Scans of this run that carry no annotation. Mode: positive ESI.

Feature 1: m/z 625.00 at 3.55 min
**++, 10-30%** 131.075
**+++, 30-70%** 91.055, 123.082, 177.092, 253.142, 394.231, 405.174, 407.189, 433.204
**++++, >70%** 112.112

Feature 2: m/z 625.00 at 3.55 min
**++, 10-30%** 91.055, 177.092
**+++, 30-70%** 123.082, 131.075, 135.081, 253.142, 405.175, 407.189
**++++, >70%** 112.112, 394.231

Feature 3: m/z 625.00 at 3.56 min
**++, 10-30%** 91.055, 121.091, 123.081, 135.081, 393.209, 405.175
**+++, 30-70%** 131.074, 407.190
**++++, >70%** 112.113, 394.231

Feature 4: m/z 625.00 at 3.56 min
**++, 10-30%** 120.081, 134.061, 177.092
**+++, 30-70%** 91.054, 123.082, 131.075, 393.210
**++++, >70%** 112.112, 394.230, 407.189

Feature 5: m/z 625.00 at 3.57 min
**++, 10-30%** 91.055, 109.068, 120.080, 135.081, 506.331
**+++, 30-70%** 123.082
**++++, >70%** 112.113, 393.210, 394.228, 407.189

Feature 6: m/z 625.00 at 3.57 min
**++, 10-30%** 91.055, 109.070, 120.081, 121.091, 123.082, 506.331
**+++, 30-70%** 112.113, 394.224, 407.189
**++++, >70%** 393.210

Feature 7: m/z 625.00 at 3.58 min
**+, <10%** 91.055, 135.082, 409.187
**++, 10-30%** 112.113, 121.089, 123.082, 506.331
**+++, 30-70%** 394.223, 407.190
**++++, >70%** 393.210

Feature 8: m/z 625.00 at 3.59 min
**+, <10%** 91.054, 121.091, 123.082, 373.176, 409.184
**++, 10-30%** 112.113, 394.222, 407.189, 506.332
**++++, >70%** 393.210

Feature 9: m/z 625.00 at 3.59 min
**+, <10%** 121.091, 123.082, 373.177, 395.225, 409.185
**++, 10-30%** 112.113, 394.222, 407.190, 506.332
**++++, >70%** 393.210

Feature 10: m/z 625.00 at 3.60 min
**+, <10%** 121.089, 123.082, 184.074, 373.175, 409.184
**++, 10-30%** 112.113, 394.221, 407.189, 506.332
**++++, >70%** 393.210

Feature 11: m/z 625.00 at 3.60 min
**+, <10%** 91.055, 123.082, 184.074, 395.222, 407.189, 409.184
**++, 10-30%** 112.113, 394.220, 506.332
**++++, >70%** 393.210

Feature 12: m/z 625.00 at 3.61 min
**+, <10%** 123.082, 177.093, 184.075, 395.221, 407.189, 409.184, 506.332
**++, 10-30%** 112.112, 394.219
**++++, >70%** 393.210

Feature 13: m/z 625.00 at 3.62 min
**+, <10%** 123.082, 184.074, 405.174, 407.189, 409.184, 439.158, 506.332
**++, 10-30%** 112.113, 394.218
**++++, >70%** 393.210

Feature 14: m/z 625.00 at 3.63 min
**+, <10%** 123.083, 184.074, 395.220, 407.190, 409.184, 439.158, 506.331
**++, 10-30%** 112.112, 394.220
**++++, >70%** 393.210

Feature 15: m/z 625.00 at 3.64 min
**+, <10%** 104.108, 112.112, 184.074, 393.411, 395.222, 409.184, 439.159
**++, 10-30%** 394.220, 407.189
**++++, >70%** 393.210

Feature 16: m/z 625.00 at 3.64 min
**+, <10%** 104.108, 112.113, 133.087, 184.074, 409.184, 428.206, 439.159
**++, 10-30%** 394.218, 407.190
**++++, >70%** 393.210

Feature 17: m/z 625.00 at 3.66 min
**+, <10%** 133.087, 135.081, 362.241, 407.190, 409.184, 440.163
**++, 10-30%** 112.112, 394.214, 439.158
**++++, >70%** 393.210

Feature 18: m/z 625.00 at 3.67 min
**+, <10%** 123.081, 124.077
**++, 10-30%** 112.113, 135.082, 362.241, 394.214, 440.163, 506.332
**+++, 30-70%** 439.158
**++++, >70%** 393.210

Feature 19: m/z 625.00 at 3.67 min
**++, 10-30%** 91.055, 123.082, 124.077, 362.242, 440.163, 506.332
**+++, 30-70%** 112.113, 135.081
**++++, >70%** 393.210, 439.158

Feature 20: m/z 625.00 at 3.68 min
**++, 10-30%** 120.081, 303.142
**+++, 30-70%** 91.054, 123.083, 124.078, 135.082, 393.210, 506.332
**++++, >70%** 112.112, 439.159

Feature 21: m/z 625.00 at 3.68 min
**++, 10-30%** 120.081, 177.092, 393.206
**+++, 30-70%** 91.055, 123.082, 124.077, 135.081, 439.158, 506.331
**++++, >70%** 112.112

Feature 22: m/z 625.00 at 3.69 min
**++, 10-30%** 120.081, 301.127
**+++, 30-70%** 91.055, 123.083, 124.077, 135.081, 177.093, 289.163
**++++, >70%** 112.112, 506.332

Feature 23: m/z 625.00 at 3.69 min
**++, 10-30%** 91.055, 122.072, 123.081, 124.077, 507.336
**+++, 30-70%** 135.082, 289.163, 301.126
**++++, >70%** 112.113, 506.332

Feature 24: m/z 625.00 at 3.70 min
**++, 10-30%** 122.072, 123.082, 124.077, 135.081, 289.164, 303.142, 507.335
**+++, 30-70%** 112.113, 301.126
**++++, >70%** 506.332

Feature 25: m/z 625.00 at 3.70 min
**++, 10-30%** 120.081, 289.162, 301.126, 507.335
**+++, 30-70%** 123.083, 124.076, 135.082, 303.143
**++++, >70%** 112.113, 506.332

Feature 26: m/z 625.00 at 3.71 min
**++, 10-30%** 91.055, 120.082, 149.024, 177.093
**+++, 30-70%** 123.082, 124.077, 135.082, 303.142
**++++, >70%** 112.113, 506.331

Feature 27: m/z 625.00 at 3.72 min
**++, 10-30%** 120.081, 149.024, 347.168, 477.231
**+++, 30-70%** 123.083, 124.077, 135.082, 303.143, 506.331
**++++, >70%** 112.113

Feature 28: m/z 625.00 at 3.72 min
**++, 10-30%** 91.055, 120.081, 177.092, 303.142, 477.232
**+++, 30-70%** 123.084, 124.077, 135.081, 506.330
**++++, >70%** 112.113

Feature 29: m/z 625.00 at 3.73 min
**++, 10-30%** 91.055, 120.081, 124.077, 177.091, 265.107, 477.231
**+++, 30-70%** 123.084, 135.082, 506.332
**++++, >70%** 112.113

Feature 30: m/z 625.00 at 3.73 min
**++, 10-30%** 91.054, 120.081, 177.092, 319.173, 477.230
**+++, 30-70%** 123.084, 135.081, 265.106, 506.331
**++++, >70%** 112.112

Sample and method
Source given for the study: cover crops
Method: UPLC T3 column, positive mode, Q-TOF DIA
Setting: hydroponic
Material: root exudate
Data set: CoverCrop RootExudates LCMS/MS DIA
